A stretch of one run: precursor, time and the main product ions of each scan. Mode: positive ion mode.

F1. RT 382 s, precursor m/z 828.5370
109.0256 (2), 198.0521 (2), 216.0610 (6), 268.2666 (9), 269.2711 (4), 283.0580 (2),
299.2582 (100), 300.2594 (16), 301.2779 (4), 367.1759 (3), 371.2014 (2), 372.2634 (3),
373.2667 (2), 379.2260 (9), 380.2270 (5), 411.2580 (3), 422.2656 (20), 423.2654 (5),
438.1995 (2), 439.2477 (2), 440.2752 (46), 441.2836 (15), 442.2751 (3), 449.2523 (2),
455.3073 (2), 494.1880 (2), 535.3359 (3), 535.6354 (2), 599.1602 (2), 599.2193 (2),
622.0188 (3), 622.0588 (3), 747.0152 (2)

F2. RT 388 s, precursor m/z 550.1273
84.0745 (9), 124.0740 (16), 134.0946 (9), 136.9300 (14), 144.0945 (11), 154.9450 (10),
172.9558 (17), 179.9611 (8), 180.1032 (22), 190.9632 (9), 192.9568 (13), 203.1710 (8),
209.1205 (8), 210.9661 (14), 211.0962 (8), 215.9963 (11), 228.9570 (10), 228.9795 (30),
259.1774 (12), 299.1724 (12), 300.1875 (13), 349.9608 (10), 379.1609 (8), 413.9899 (8),
417.1664 (21), 435.1836 (100), 436.1863 (19), 453.2027 (8), 478.2327 (12), 494.0134 (15),
529.3239 (10), 539.9512 (11), 540.0195 (13), 547.3130 (14), 547.3434 (14), 548.4398 (10)

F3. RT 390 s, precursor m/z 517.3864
93.0688 (1), 180.1041 (1), 189.1644 (2), 197.0769 (2), 258.1027 (1), 300.2597 (1),
307.1746 (1), 331.2666 (1), 339.2458 (1), 411.2161 (2), 413.2332 (2), 429.2277 (1),
430.2233 (1), 435.1890 (3), 447.2388 (3), 448.2313 (2), 449.2453 (2), 453.1948 (2),
457.2328 (1), 487.3764 (27), 488.3771 (6), 515.3700 (15), 517.3873 (100)

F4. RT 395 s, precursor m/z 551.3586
121.0874 (5), 124.0774 (4), 126.0899 (3), 135.1087 (3), 136.1115 (45), 137.1141 (6),
160.0847 (2), 163.1088 (2), 165.0912 (7), 166.0927 (3), 167.0726 (3), 173.1001 (3),
175.0745 (3), 180.1023 (100), 181.1056 (14), 191.1842 (2), 203.1776 (2), 231.1814 (3),
259.1812 (33), 260.1896 (7), 273.0531 (3), 283.1151 (2), 299.1735 (6), 300.1868 (15),
301.1883 (6), 348.2968 (3), 370.2062 (5), 426.2753 (10), 427.2771 (6), 428.2209 (3),
442.3716 (4), 449.2500 (2), 516.3887 (12), 517.3785 (6), 549.3276 (3), 549.3713 (4)

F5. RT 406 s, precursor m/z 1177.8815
339.2690 (6), 357.2791 (100), 358.2823 (25), 359.2853 (3), 375.2897 (16), 376.2930 (4),
767.5844 (3), 785.5933 (11), 786.5962 (6)

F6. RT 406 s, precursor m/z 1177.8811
339.2686 (6), 357.2791 (100), 358.2822 (25), 359.2850 (3), 375.2900 (17), 376.2933 (4),
767.5840 (2), 785.5936 (10), 786.5967 (5)

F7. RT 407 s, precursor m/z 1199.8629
415.2823 (100), 416.2862 (24), 417.2886 (3), 433.2935 (5), 807.5750 (11), 808.5775 (5)

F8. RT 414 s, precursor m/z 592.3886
112.0907 (3), 114.1044 (3), 115.0866 (3), 121.1009 (2), 137.1311 (4), 157.0985 (10),
158.0827 (6), 171.1259 (2), 182.0921 (14), 199.1187 (20), 200.1041 (8), 217.1299 (100),
218.1307 (13), 242.0938 (2), 243.0896 (8), 261.0912 (6), 285.1021 (2), 287.1123 (4),
288.1245 (6), 303.1132 (3), 320.1404 (10), 592.3906 (49)

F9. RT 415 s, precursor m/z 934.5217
171.1103 (15), 183.1547 (7), 203.1369 (12), 211.1428 (11), 242.1502 (13), 260.1574 (12),
270.1823 (10), 274.0886 (17), 313.1863 (10), 343.1412 (28), 344.1404 (8), 359.2324 (15),
371.1398 (100), 372.1440 (20), 373.1378 (9), 393.2528 (8), 412.2574 (9), 456.2285 (29),
457.2316 (11), 483.2506 (7), 483.2906 (7), 484.2224 (97), 485.2257 (39), 486.2235 (12),
497.3065 (8), 569.3193 (8), 597.3052 (45), 598.3083 (28), 599.3192 (10), 653.3933 (9),
666.3341 (9), 684.3419 (11), 737.3642 (18), 738.3672 (10), 826.4097 (7), 826.4451 (7)

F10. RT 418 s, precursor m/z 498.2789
85.0646 (3), 98.9818 (9), 106.0506 (11), 113.0618 (3), 119.0823 (4), 129.1048 (5),
130.0516 (3), 145.1021 (4), 155.0103 (15), 156.0175 (3), 173.0250 (20), 186.1400 (4),
189.9832 (3), 198.1299 (3), 207.1109 (4), 219.1405 (8), 239.2366 (4), 251.1384 (3),
312.1644 (3), 313.2205 (5), 313.2756 (100), 314.2780 (21), 326.2717 (11), 327.2781 (4),
333.2468 (3), 335.1689 (5), 337.2727 (3), 372.1423 (3), 414.1575 (3), 496.3036 (4)

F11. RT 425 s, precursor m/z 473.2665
120.9647 (4), 121.1027 (4), 135.1187 (5), 136.9299 (6), 154.9393 (6), 165.0908 (10),
172.9524 (8), 173.1321 (9), 189.1647 (4), 190.9631 (6), 191.1834 (6), 192.9571 (6),
195.0037 (16), 201.1658 (8), 207.1727 (4), 210.9701 (9), 228.9792 (13), 246.9935 (6),
270.9291 (5), 290.9309 (9), 308.9444 (43), 313.2067 (4), 313.2746 (65), 314.2776 (6),
326.9481 (5), 346.9559 (6), 353.2671 (13), 364.9695 (15), 393.1677 (10), 415.2193 (19),
431.1863 (13), 433.2344 (100), 434.2346 (4), 449.2016 (48), 450.2044 (9), 467.2146 (8)

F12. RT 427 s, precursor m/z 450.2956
84.0837 (3), 95.0847 (3), 97.0313 (3), 121.1064 (3), 133.0811 (3), 136.9311 (8),
149.1284 (3), 151.0759 (6), 154.9402 (5), 155.0097 (8), 157.1011 (3), 159.1175 (4),
161.1007 (3), 161.1362 (3), 163.1088 (3), 199.1480 (4), 210.9696 (4), 216.0627 (3),
227.1643 (3), 228.9739 (5), 255.2120 (3), 278.2845 (53), 279.2875 (16), 282.2805 (12),
296.2923 (22), 297.3109 (4), 313.1852 (4), 313.2742 (100), 331.1889 (4), 351.1838 (3),
376.2584 (8), 397.3081 (4), 432.2879 (4), 448.3347 (3), 450.3010 (4)

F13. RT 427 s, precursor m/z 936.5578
198.0525 (6), 213.1101 (6), 282.2861 (7), 313.2749 (100), 314.2781 (22), 393.2422 (12),
436.2816 (13), 454.2923 (58), 455.2996 (5), 476.2707 (7), 488.2755 (5), 498.2517 (6),
501.3573 (11), 502.3700 (12), 503.2391 (5), 503.3818 (5), 518.3105 (6), 519.3490 (5),
670.0060 (5)

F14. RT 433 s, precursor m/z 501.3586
131.0852 (5), 165.0994 (5), 173.1307 (5), 195.0042 (8), 198.9783 (6), 207.0936 (6),
256.1012 (5), 271.0934 (5), 335.2534 (8), 337.2765 (7), 339.1908 (5), 339.2889 (10),
363.2950 (6), 459.2327 (5), 498.3302 (5), 498.3631 (6), 498.4398 (6), 499.3400 (17),
499.3721 (14), 501.3563 (100)

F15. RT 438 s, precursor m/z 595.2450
119.0870 (3), 124.9914 (4), 126.9714 (3), 129.1007 (3), 161.0137 (3), 182.9963 (4),
201.0060 (10), 203.0194 (3), 219.0203 (4), 228.9734 (3), 229.1238 (3), 242.9857 (6),
246.9584 (10), 264.9691 (24), 266.9635 (5), 282.9799 (41), 283.9835 (4), 295.1922 (8),
300.9911 (51), 302.0047 (3), 313.2020 (11), 314.2191 (3), 320.9964 (3), 331.2195 (15),
332.2185 (5), 339.0102 (3), 357.0190 (8), 369.2307 (14), 375.0276 (12), 387.2341 (4),
467.1891 (3), 535.2321 (7), 577.2323 (3), 592.5062 (3), 593.3727 (3), 595.2466 (100)

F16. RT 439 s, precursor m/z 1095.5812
109.0282 (3), 111.0432 (2), 127.0388 (3), 155.0714 (2), 191.0007 (6), 209.0117 (6),
239.2365 (26), 240.2420 (4), 257.2480 (4), 265.0396 (2), 313.2741 (10), 539.2107 (2),
539.2875 (100), 540.2907 (26), 541.2903 (10)

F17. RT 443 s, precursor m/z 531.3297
157.1030 (6), 183.0628 (6), 184.0781 (6), 195.0606 (6), 200.9632 (7), 201.1594 (6),
202.9504 (5), 229.1954 (6), 246.0117 (6), 266.1131 (5), 267.1037 (8), 513.2432 (5),
513.3188 (55), 514.3298 (13), 515.3361 (6), 529.2767 (6), 529.3444 (12), 531.3268 (100)

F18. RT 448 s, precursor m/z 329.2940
93.0729 (2), 105.0741 (2), 107.0794 (2), 117.9527 (2), 121.0995 (7), 133.0979 (6),
135.1093 (2), 160.0986 (12), 161.1041 (3), 162.1325 (2), 171.1138 (2), 173.1079 (6),
186.1156 (3), 197.1358 (2), 201.1290 (3), 203.1081 (3), 213.1571 (2), 310.3015 (3),
329.2957 (100)

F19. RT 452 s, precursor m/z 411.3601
84.0525 (6), 110.1066 (5), 121.0995 (6), 131.0683 (6), 133.0995 (8), 135.1170 (8),
137.0614 (7), 146.0986 (6), 149.0979 (100), 150.0958 (6), 174.1034 (16), 175.1119 (42),
185.1286 (6), 189.1277 (79), 190.1273 (6), 191.1082 (5), 201.1304 (7), 213.1621 (6),
216.1538 (5), 227.1777 (6), 257.1993 (5), 305.0947 (5), 305.8611 (6), 321.2057 (5),
339.2153 (5), 351.1788 (6), 409.3369 (5), 411.3627 (6)

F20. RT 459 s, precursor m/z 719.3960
144.0103 (2), 145.0525 (2), 145.0992 (2), 191.1037 (2), 243.0802 (3), 251.1232 (5),
285.1607 (4), 307.2245 (2), 311.2350 (2), 469.2034 (13), 469.2710 (2), 470.2056 (3),
491.2602 (19), 492.2609 (10), 493.2704 (3), 700.3990 (2), 719.3977 (100)

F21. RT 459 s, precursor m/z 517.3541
91.0560 (4), 104.1062 (5), 105.0672 (5), 131.0863 (7), 137.0580 (4), 145.1032 (6),
147.0710 (4), 159.0970 (5), 165.1201 (4), 173.1351 (4), 175.1116 (9), 175.1451 (4),
184.0714 (4), 191.1086 (7), 191.9843 (4), 193.1226 (8), 207.9845 (4), 211.1265 (5),
213.1634 (4), 215.1856 (4), 263.2366 (10), 267.0931 (4), 285.1025 (4), 305.1695 (5),
314.1327 (6), 318.1994 (5), 330.1384 (4), 351.2000 (5), 378.1562 (5), 482.2415 (5),
483.2792 (4), 499.3257 (5), 500.2889 (6), 515.3089 (4), 515.3660 (21), 517.3488 (100)

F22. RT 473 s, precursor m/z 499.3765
95.0726 (3), 110.1018 (4), 121.1009 (3), 144.0926 (3), 161.0814 (3), 164.1324 (3),
165.0902 (4), 173.0975 (3), 181.0252 (3), 183.1031 (3), 184.0781 (7), 198.1391 (3),
205.1176 (3), 219.1352 (3), 258.0939 (3), 327.1818 (3), 335.1864 (3), 335.2550 (3),
336.2614 (4), 337.2719 (40), 338.2681 (6), 385.3124 (4), 411.1226 (3), 415.3184 (8),
469.3698 (13), 470.3647 (3), 480.3012 (3), 497.3191 (9), 499.3759 (100)

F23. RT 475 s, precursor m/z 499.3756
81.0310 (6), 91.0586 (6), 99.0799 (5), 117.0724 (10), 120.0479 (6), 133.1011 (9),
136.1097 (5), 149.0970 (8), 151.0693 (7), 151.1417 (5), 151.9775 (6), 156.0631 (13),
173.0273 (6), 173.0976 (6), 174.0778 (6), 184.0725 (12), 195.1003 (9), 197.1852 (5),
218.9911 (6), 263.1416 (6), 311.1530 (5), 317.1812 (7), 327.2885 (8), 337.2679 (45),
338.2809 (13), 355.1757 (7), 410.3116 (9), 411.2144 (6), 415.3209 (18), 451.1613 (5),
469.3634 (21), 497.3301 (11), 497.3599 (16), 499.3772 (100)

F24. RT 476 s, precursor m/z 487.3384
94.0671 (5), 119.0610 (4), 139.0768 (5), 145.0702 (5), 151.0391 (4), 161.1379 (4),
165.0907 (6), 171.0753 (4), 241.1582 (4), 242.1083 (4), 246.1084 (4), 293.2120 (5),
311.1216 (4), 322.1789 (5), 337.2696 (20), 338.2785 (4), 419.1730 (6), 484.3499 (5),
485.3173 (11), 487.3418 (100)

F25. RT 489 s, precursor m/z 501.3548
121.0975 (1), 133.0643 (2), 147.1208 (2), 149.1008 (2), 168.9508 (1), 194.1287 (2),
210.0275 (1), 228.9814 (1), 239.0588 (2), 239.1235 (2), 255.0014 (1), 258.9681 (1),
263.0744 (2), 337.2651 (2), 341.3031 (2), 415.3062 (2), 425.2444 (2), 469.3643 (7),
475.2216 (2), 481.3166 (1), 499.3761 (17), 501.3552 (100)

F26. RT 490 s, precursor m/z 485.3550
107.0782 (4), 119.0834 (9), 151.1102 (4), 166.9750 (4), 168.9597 (7), 186.9709 (14),
187.0356 (9), 203.1069 (5), 204.9803 (11), 224.9838 (5), 242.9932 (6), 289.1294 (4),
297.2193 (4), 319.1928 (7), 321.2771 (4), 335.1985 (4), 337.1951 (8), 341.3042 (8),
342.3046 (5), 376.2194 (4), 445.7220 (4), 455.1765 (5), 485.3589 (100)

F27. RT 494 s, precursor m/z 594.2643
167.0947 (6), 177.1292 (2), 180.1024 (37), 181.1045 (5), 184.0709 (6), 227.0725 (4),
273.1616 (3), 279.2259 (2), 299.1371 (6), 300.1478 (3), 301.1547 (100), 302.1568 (18),
303.1599 (2), 308.1239 (59), 309.1300 (13), 326.1328 (2), 466.2342 (8), 467.2383 (7),
468.2408 (3), 591.3902 (2), 592.3193 (3), 594.2668 (35)

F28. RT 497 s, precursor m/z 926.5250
86.0974 (9), 143.1192 (14), 171.1135 (27), 183.1479 (9), 203.1347 (19), 260.1623 (14),
270.1847 (14), 274.0858 (28), 313.2180 (9), 341.2224 (9), 343.1481 (11), 359.2358 (10),
371.1412 (85), 372.1348 (20), 384.2249 (13), 455.3109 (12), 456.2330 (38), 483.2896 (10),
484.2238 (100), 485.2240 (28), 486.2252 (19), 491.2719 (19), 496.2976 (12), 552.3023 (9),
566.3234 (8), 584.3445 (13), 597.3051 (69), 598.3090 (20), 668.3427 (30), 669.3334 (12),
683.4167 (10), 739.3906 (14), 740.3826 (11), 743.3881 (10), 810.4353 (10), 825.4789 (9)

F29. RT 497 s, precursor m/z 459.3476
109.0672 (3), 109.0987 (3), 121.1000 (6), 131.0877 (4), 133.1047 (5), 147.1153 (4),
149.0960 (100), 149.1340 (5), 150.1000 (16), 151.0727 (8), 157.0956 (4), 161.1346 (4),
163.1139 (4), 163.1499 (6), 165.0894 (28), 166.0953 (3), 177.0906 (4), 179.0721 (3),
189.0872 (3), 189.1284 (4), 189.1649 (3), 191.1040 (4), 203.1054 (4), 205.1202 (5),
205.1593 (3), 217.1202 (5), 231.1356 (3), 257.1433 (3), 271.2009 (4), 275.1619 (4),
346.1808 (3), 349.2072 (3), 395.3237 (4), 425.3404 (3), 456.3196 (5), 457.3289 (15)

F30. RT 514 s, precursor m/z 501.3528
154.9430 (2), 164.9624 (5), 181.0988 (2), 182.9711 (5), 190.9646 (2), 200.9824 (5),
218.9926 (13), 220.9852 (2), 230.9953 (2), 238.9943 (3), 241.0151 (3), 242.9951 (3),
257.0063 (5), 261.0026 (2), 279.1568 (2), 319.1249 (2), 319.1997 (6), 327.2996 (4),
328.2827 (2), 335.2619 (3), 336.2496 (2), 337.2078 (12), 337.2676 (13), 338.2003 (2),
338.2747 (4), 445.1984 (2), 455.1922 (2), 459.2415 (2), 473.1942 (5), 481.3305 (2),
498.3452 (2), 498.4416 (3), 499.3376 (12), 501.3556 (100)

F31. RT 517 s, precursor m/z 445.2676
98.9849 (13), 107.0864 (11), 120.0079 (7), 121.0639 (5), 121.1017 (5), 137.0033 (5),
147.1210 (5), 149.0958 (100), 151.0759 (22), 155.0088 (23), 155.0726 (4), 160.0463 (5),
165.0895 (27), 173.1262 (6), 175.1103 (6), 175.1461 (7), 177.0919 (8), 183.0393 (7),
187.1123 (7), 189.0920 (6), 191.1081 (10), 199.0560 (5), 199.1103 (4), 203.1034 (8),
205.0983 (7), 205.1192 (12), 215.1855 (5), 217.2031 (6), 219.1305 (4), 257.2282 (6),
273.2284 (6), 389.2382 (5), 412.3412 (6), 443.2691 (4)

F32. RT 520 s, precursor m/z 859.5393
99.0439 (2), 177.1069 (2), 269.1054 (2), 365.2252 (2), 369.2184 (2), 378.0457 (2),
383.1192 (2), 386.0500 (2), 391.1583 (2), 501.3544 (4), 857.5084 (3), 859.5403 (100)

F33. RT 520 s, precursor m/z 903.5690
155.0684 (2), 173.0305 (2), 279.2263 (2), 281.1063 (2), 309.1649 (2), 337.2806 (1),
437.1917 (2), 443.2324 (2), 472.3526 (2), 772.1298 (1), 903.5643 (100)

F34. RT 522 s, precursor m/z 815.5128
111.0438 (1), 176.9892 (1), 184.0762 (2), 185.0839 (1), 196.0792 (1), 209.0778 (1),
293.1898 (1), 299.1076 (2), 335.2473 (2), 353.2063 (2), 459.2174 (2), 497.1628 (1),
517.2904 (4), 518.2991 (2), 533.2496 (2), 587.2975 (1), 729.4149 (1), 795.5587 (1),
813.4758 (1), 815.5148 (100)

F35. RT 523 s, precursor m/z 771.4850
111.0431 (2), 155.0714 (2), 166.0946 (2), 177.0316 (2), 184.0667 (2), 283.1094 (2),
322.1737 (2), 323.2508 (2), 333.1486 (3), 335.1850 (2), 336.1782 (2), 350.1642 (2),
353.1939 (2), 438.2510 (2), 473.2551 (2), 473.2894 (2), 475.2564 (2), 477.2953 (2),
523.2695 (2), 569.4111 (2), 729.9490 (2), 769.4462 (2), 771.4839 (100)

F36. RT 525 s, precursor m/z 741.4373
103.0408 (1), 149.1322 (1), 175.0031 (1), 194.1213 (1), 212.0310 (1), 246.1180 (1),
255.1254 (1), 285.1666 (1), 301.1418 (1), 317.1058 (1), 318.1834 (1), 319.2253 (4),
320.2209 (1), 335.2576 (1), 336.2584 (1), 337.2044 (1), 339.2191 (1), 349.1969 (1),
353.1630 (1), 477.2257 (1), 509.4062 (1), 545.3887 (1), 628.3201 (1), 655.3494 (1),
683.4398 (3), 684.4534 (1), 741.4404 (100)

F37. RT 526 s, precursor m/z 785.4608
83.0516 (1), 155.0599 (1), 157.1056 (1), 165.0882 (1), 176.9902 (1), 184.0740 (12),
195.0971 (1), 287.1638 (1), 293.1639 (1), 318.2386 (1), 353.1579 (1), 369.2078 (1),
391.2331 (1), 397.1722 (1), 487.2535 (1), 490.3293 (2), 491.2785 (1), 506.3480 (1),
664.3625 (1), 727.4572 (2), 782.5281 (1), 785.4676 (100)

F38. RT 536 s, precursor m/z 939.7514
339.2202 (22), 340.2240 (4), 357.2306 (49), 358.2344 (10), 375.2413 (8), 639.4866 (100),
640.4902 (37), 641.4929 (8)

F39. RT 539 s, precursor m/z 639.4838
321.2096 (19), 322.2087 (3), 323.2563 (3), 337.1686 (2), 339.2200 (90), 340.2238 (13),
341.2220 (3), 357.2312 (100), 358.2316 (19), 359.2353 (4), 375.2416 (18), 376.2453 (4),
380.2444 (4), 639.4863 (11)

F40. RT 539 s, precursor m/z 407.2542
93.0721 (5), 99.0438 (6), 101.0613 (5), 109.0888 (5), 111.1177 (5), 113.0007 (100),
129.0909 (5), 133.1012 (5), 135.0464 (5), 135.1138 (6), 136.0745 (7), 139.0142 (12),
143.0848 (5), 154.1986 (5), 165.0602 (5), 169.0260 (98), 189.9924 (5), 229.2004 (6),
274.2203 (5), 279.2294 (6), 339.2216 (9), 341.2456 (5), 347.1614 (6), 349.1745 (5),
405.2441 (5)

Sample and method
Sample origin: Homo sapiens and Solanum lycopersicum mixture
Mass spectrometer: maXis
Serum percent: 0
Material: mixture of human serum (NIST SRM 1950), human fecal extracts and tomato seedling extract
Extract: 70/30 methanol/water, SPE Oasis HLB
Project: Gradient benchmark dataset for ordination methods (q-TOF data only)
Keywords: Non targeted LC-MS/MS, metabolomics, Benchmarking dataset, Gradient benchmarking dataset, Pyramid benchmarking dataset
